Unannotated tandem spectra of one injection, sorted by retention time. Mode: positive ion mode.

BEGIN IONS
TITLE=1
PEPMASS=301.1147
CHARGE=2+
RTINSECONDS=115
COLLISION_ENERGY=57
58.0657 100
86.0969 83
301.1150 42
516.1334 23
517.1345 6
175.0870 3
87.1002 3
END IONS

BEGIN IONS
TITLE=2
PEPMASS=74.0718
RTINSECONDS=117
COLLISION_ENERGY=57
57.0453 100
74.0718 37
END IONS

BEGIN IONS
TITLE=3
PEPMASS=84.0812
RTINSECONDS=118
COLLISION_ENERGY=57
84.0812 100
56.0501 29
57.0452 5
67.0549 3
55.0547 2
END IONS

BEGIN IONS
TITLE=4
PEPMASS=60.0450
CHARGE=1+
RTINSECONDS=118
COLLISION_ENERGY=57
60.0450 100
60.0643 67
60.0582 23
END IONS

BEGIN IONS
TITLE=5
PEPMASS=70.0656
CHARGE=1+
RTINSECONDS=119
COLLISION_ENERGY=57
70.0657 100
68.0500 2
END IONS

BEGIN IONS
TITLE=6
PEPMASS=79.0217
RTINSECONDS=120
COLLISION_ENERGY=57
79.0217 100
63.9983 98
61.0112 23
62.0190 7
62.9905 4
END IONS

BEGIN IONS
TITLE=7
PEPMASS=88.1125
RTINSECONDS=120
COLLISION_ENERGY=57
88.1125 100
70.0656 37
END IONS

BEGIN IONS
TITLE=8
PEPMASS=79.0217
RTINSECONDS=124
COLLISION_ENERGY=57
63.9983 100
79.0217 95
61.0112 23
62.0190 7
62.9905 4
END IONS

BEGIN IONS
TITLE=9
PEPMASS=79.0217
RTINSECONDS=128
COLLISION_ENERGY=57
63.9983 100
79.0217 93
61.0112 24
62.0191 7
62.9905 4
END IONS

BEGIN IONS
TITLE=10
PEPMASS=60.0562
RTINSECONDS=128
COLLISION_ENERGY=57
60.0562 100
END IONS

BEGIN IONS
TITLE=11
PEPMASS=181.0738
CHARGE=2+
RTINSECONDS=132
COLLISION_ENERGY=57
58.0657 100
229.0193 31
181.0733 31
275.0432 24
196.0215 22
260.0197 22
197.0294 18
244.9966 15
276.0508 9
136.0505 8
144.5292 7
261.0273 6
246.0037 5
164.0452 4
81.0452 4
198.0369 4
153.0570 4
86.0969 4
END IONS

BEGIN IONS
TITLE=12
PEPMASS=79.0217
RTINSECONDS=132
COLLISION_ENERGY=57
63.9983 100
79.0217 94
61.0112 22
62.0190 7
62.9904 3
END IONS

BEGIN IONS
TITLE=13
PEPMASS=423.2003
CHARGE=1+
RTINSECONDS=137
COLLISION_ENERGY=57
423.2003 100
324.1315 2
END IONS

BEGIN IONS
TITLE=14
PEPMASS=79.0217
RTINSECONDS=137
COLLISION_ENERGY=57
63.9983 100
79.0217 94
61.0112 23
62.0191 7
62.9905 4
END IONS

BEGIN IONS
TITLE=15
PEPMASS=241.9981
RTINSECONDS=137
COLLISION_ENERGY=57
241.9982 100
99.0556 3
183.1133 2
155.0814 2
71.0608 2
84.0811 2
140.0089 1
END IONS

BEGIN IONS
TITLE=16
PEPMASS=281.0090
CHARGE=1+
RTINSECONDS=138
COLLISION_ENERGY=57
281.0091 100
70.2541 1
137.9815 1
64.9707 1
END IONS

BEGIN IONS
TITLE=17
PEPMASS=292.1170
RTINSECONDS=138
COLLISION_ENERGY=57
292.1171 100
208.0138 16
224.1518 2
197.2284 2
END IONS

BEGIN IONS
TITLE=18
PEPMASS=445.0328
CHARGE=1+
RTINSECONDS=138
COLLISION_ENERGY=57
241.9979 100
END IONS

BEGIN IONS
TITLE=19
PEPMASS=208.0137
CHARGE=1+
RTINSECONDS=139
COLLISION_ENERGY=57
208.0138 100
121.0841 6
202.6284 2
148.7308 2
100.4093 2
63.5473 2
62.6533 2
END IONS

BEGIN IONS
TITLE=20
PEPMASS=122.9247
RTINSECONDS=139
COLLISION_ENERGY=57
80.0499 100
110.2362 74
120.3542 68
77.5910 65
73.7529 61
END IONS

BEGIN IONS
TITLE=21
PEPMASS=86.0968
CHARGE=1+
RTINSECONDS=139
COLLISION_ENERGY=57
86.0969 100
69.0704 15
53.0027 5
84.3550 2
71.7826 2
76.5406 2
63.4905 2
END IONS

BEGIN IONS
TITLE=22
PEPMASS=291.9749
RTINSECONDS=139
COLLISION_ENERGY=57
208.0138 100
208.0365 3
122.9246 2
84.0010 2
END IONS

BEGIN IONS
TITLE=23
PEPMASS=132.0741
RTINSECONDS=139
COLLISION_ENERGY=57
86.0969 100
END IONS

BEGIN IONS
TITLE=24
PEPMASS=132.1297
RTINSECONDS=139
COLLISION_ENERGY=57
86.0969 100
END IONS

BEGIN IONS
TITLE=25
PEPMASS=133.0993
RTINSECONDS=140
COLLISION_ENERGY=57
87.1001 100
86.0970 18
END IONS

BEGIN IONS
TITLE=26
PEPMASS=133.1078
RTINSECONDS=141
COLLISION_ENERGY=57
87.1001 100
86.0970 20
133.1053 3
104.9871 2
END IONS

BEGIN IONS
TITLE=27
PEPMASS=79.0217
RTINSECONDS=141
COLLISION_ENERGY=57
63.9983 100
79.0217 94
61.0112 23
62.0191 7
62.9905 4
END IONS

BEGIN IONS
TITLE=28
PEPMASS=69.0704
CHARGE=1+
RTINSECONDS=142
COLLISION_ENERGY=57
69.0705 100
53.0028 43
67.0545 26
53.0390 21
END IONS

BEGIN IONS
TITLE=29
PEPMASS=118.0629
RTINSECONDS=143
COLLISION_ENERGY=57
58.0657 100
59.0736 47
END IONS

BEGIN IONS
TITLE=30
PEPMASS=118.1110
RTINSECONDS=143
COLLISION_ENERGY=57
58.0657 100
59.0735 51
END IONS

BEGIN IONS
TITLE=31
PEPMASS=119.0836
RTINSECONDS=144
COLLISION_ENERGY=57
59.0691 100
58.0658 69
60.0769 58
59.0735 33
END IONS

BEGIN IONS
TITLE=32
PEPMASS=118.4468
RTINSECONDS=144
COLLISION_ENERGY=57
58.0657 100
59.0735 49
END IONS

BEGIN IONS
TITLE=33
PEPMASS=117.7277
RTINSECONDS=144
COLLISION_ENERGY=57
58.0657 100
59.0736 55
END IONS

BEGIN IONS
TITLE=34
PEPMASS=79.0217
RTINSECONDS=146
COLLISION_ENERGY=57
63.9983 100
79.0217 92
61.0112 22
62.0190 7
62.9905 3
END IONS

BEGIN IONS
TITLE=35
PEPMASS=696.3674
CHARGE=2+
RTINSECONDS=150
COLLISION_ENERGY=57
696.3669 100
403.2680 12
288.0936 6
244.1034 6
226.0927 4
440.2261 3
422.2151 3
571.3526 2
381.1873 2
160.0343 2
568.3109 2
425.2520 2
159.0505 1
270.0833 1
371.2048 1
529.3487 1
484.2171 1
185.0665 1
END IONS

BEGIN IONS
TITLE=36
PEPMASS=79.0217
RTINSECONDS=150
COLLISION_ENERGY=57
63.9983 100
79.0217 91
61.0113 24
62.0191 7
62.9906 4
END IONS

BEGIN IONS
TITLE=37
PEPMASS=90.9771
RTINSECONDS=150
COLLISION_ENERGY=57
65.0390 100
86.1037 84
90.9773 82
END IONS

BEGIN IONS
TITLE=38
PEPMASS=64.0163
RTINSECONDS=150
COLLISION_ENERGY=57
52.7267 100
57.4388 77
61.9788 77
END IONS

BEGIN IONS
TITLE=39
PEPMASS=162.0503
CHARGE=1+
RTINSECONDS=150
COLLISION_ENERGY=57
162.0503 100
103.0396 2
60.0811 1
52.0000 1
END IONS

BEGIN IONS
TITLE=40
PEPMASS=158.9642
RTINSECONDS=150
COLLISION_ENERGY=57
90.9771 100
72.0814 2
END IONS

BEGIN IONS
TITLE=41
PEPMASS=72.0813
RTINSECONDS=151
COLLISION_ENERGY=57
55.0548 100
72.0813 65
57.0579 44
56.0501 10
53.0392 5
END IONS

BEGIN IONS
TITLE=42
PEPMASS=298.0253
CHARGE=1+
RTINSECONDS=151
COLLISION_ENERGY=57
162.0503 100
END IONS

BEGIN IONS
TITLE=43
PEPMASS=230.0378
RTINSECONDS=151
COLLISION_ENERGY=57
162.0503 100
184.1079 2
END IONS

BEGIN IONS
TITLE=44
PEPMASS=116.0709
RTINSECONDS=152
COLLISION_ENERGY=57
70.0657 100
116.0709 14
END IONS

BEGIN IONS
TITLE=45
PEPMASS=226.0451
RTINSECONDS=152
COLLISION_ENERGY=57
226.0452 100
117.9878 1
90.9770 1
82.0528 1
70.0655 1
END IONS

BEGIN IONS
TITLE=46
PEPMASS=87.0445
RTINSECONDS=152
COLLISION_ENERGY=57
87.0445 100
70.0373 11
69.0341 2
70.0739 1
END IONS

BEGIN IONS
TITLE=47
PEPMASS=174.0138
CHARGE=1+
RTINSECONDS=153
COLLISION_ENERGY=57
174.0139 100
70.0658 10
114.0551 10
END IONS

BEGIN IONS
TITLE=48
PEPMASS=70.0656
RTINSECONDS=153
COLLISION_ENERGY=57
70.0657 100
68.0500 2
END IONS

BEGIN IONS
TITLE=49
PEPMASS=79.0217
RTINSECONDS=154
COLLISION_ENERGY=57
63.9983 100
79.0217 96
61.0112 24
62.0191 8
62.9905 3
END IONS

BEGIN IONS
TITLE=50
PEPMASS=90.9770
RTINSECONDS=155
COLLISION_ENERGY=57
75.2465 100
62.0104 90
END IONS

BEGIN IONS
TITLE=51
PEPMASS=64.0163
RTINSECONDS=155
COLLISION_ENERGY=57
53.6921 100
59.5797 99
52.5773 84
56.8899 83
53.5368 82
51.1850 81
55.1318 81
54.2563 80
51.0293 77
61.2242 76
62.1875 75
52.3725 74
53.6890 73
54.3942 72
56.5571 67
END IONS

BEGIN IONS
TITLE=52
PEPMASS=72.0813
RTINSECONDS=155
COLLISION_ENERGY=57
55.0548 100
72.0813 66
57.0579 45
56.0501 11
53.0392 5
END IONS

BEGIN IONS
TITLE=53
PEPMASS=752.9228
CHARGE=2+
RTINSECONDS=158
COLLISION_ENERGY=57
852.4825 100
215.1391 49
653.3616 38
226.1186 19
635.3514 19
853.4853 19
453.2457 15
636.3383 13
340.1615 12
115.0868 11
638.3517 10
1290.7056 10
183.1493 8
316.1866 6
522.2670 6
654.3650 5
211.1443 5
834.4732 5
END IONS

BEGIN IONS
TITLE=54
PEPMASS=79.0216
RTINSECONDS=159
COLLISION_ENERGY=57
63.9983 100
79.0217 96
61.0112 23
62.0190 7
62.9905 4
END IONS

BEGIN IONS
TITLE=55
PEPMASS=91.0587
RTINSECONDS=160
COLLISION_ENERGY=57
91.0598 100
84.0836 16
79.8804 16
END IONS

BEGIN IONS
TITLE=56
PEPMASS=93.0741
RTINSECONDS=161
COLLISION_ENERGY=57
93.0743 100
68.3211 38
59.1889 38
53.8508 34
75.3124 33
END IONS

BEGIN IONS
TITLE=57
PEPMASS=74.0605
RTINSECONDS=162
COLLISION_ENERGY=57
56.0501 100
74.0606 72
57.0341 39
END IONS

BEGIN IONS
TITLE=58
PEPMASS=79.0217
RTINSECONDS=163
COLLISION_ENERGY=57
63.9983 100
79.0217 93
61.0112 23
62.0191 7
62.9905 4
END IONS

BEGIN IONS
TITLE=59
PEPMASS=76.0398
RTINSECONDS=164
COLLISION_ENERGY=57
76.0398 100
57.0112 5
END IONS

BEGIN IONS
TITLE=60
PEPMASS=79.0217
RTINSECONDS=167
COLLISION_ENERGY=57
63.9983 100
79.0217 96
61.0112 24
62.0190 8
62.9905 4
END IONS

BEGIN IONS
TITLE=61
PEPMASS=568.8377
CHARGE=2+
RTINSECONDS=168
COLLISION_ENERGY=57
230.1137 100
907.5616 45
226.1188 27
84.0812 24
84.0449 15
115.0869 15
86.0969 13
680.3978 11
129.1024 11
213.0874 10
808.4921 8
908.5637 8
198.1238 7
133.0610 6
339.2032 6
879.5634 6
581.3306 5
468.2456 5
END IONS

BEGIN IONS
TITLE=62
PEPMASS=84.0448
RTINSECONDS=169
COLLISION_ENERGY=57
84.0449 100
56.0501 54
END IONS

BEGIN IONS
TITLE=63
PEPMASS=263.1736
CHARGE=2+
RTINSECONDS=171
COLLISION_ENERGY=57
70.0657 100
86.0969 84
157.1337 61
341.2187 53
244.1656 25
84.0812 20
147.1130 12
185.1287 11
129.1025 9
69.0704 7
130.0865 6
342.2213 6
98.0604 5
171.1131 5
226.1549 4
126.0553 3
87.1006 2
158.1369 2
END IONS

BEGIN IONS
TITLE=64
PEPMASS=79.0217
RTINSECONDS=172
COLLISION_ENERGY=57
63.9983 100
79.0217 97
61.0112 24
62.0191 7
62.9905 4
END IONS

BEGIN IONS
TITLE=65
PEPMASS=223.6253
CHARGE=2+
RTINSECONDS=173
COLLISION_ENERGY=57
70.0657 100
84.0813 62
104.0532 52
56.0501 51
61.0112 46
244.1658 25
129.1024 24
199.6237 19
74.0606 18
315.2023 15
147.1130 15
175.0903 13
130.0863 11
130.0689 9
141.1022 6
99.0555 6
169.0970 6
226.1557 5
END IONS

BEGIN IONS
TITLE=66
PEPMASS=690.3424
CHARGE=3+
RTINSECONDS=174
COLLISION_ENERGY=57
428.2140 100
821.9057 89
821.4065 72
822.4064 47
748.3724 45
747.8718 44
269.1067 35
323.1716 29
331.1614 27
235.1187 23
682.3511 22
969.4771 20
226.1184 19
682.8530 18
397.1650 18
673.3427 18
429.2168 18
748.8698 17
END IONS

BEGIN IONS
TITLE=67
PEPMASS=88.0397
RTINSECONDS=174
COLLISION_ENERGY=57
88.0398 100
70.0292 6
END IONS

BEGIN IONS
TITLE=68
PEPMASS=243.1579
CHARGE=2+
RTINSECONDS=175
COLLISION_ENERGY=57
86.0969 100
70.0657 64
84.0812 27
355.1976 15
69.0704 13
84.0449 11
354.2136 10
147.1127 10
83.0608 9
131.1180 8
129.1022 8
130.0864 6
181.0970 5
56.0501 5
208.1110 4
180.1135 4
372.2237 3
243.1586 3
END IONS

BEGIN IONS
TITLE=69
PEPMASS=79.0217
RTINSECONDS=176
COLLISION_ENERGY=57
63.9983 100
79.0217 91
61.0112 22
62.0191 7
62.9905 4
END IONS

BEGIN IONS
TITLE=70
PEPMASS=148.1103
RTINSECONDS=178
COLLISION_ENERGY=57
85.0845 100
84.0813 31
131.0901 21
56.0501 6
57.0535 5
68.0581 2
END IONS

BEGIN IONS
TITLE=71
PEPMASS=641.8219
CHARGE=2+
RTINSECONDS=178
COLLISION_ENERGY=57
314.1708 100
110.0715 98
641.8216 83
969.4724 66
269.1067 37
217.1186 34
235.1188 21
485.2401 16
397.1650 16
93.0451 15
533.7662 14
970.4739 12
166.0614 11
759.3373 10
886.4792 10
95.0606 9
101.0713 9
155.0929 9
END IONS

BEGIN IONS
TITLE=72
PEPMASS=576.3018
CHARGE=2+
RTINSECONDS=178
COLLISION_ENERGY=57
110.0716 100
314.1710 70
576.3013 64
838.4321 43
217.1186 24
84.0448 23
83.0608 21
235.1189 20
266.1249 18
155.0928 17
419.7191 13
93.0452 12
468.2468 10
101.0714 9
249.0986 8
886.4791 7
628.2958 6
363.1772 6
END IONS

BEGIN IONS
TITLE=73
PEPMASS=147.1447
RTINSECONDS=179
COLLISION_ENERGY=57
84.0812 100
130.0864 19
56.0500 6
67.0547 2
END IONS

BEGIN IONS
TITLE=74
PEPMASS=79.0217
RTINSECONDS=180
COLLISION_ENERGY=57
63.9983 100
79.0217 93
61.0112 23
62.0190 7
62.9905 4
END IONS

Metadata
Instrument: Thermo Q Exactive HF hybrid Orbitrap
Treatment: Chlorpromazinehydrochloride
Material: bacterial growth medium
Run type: medium control
Medium: Brain Heart Infusion
Dose: 20 µM
Project: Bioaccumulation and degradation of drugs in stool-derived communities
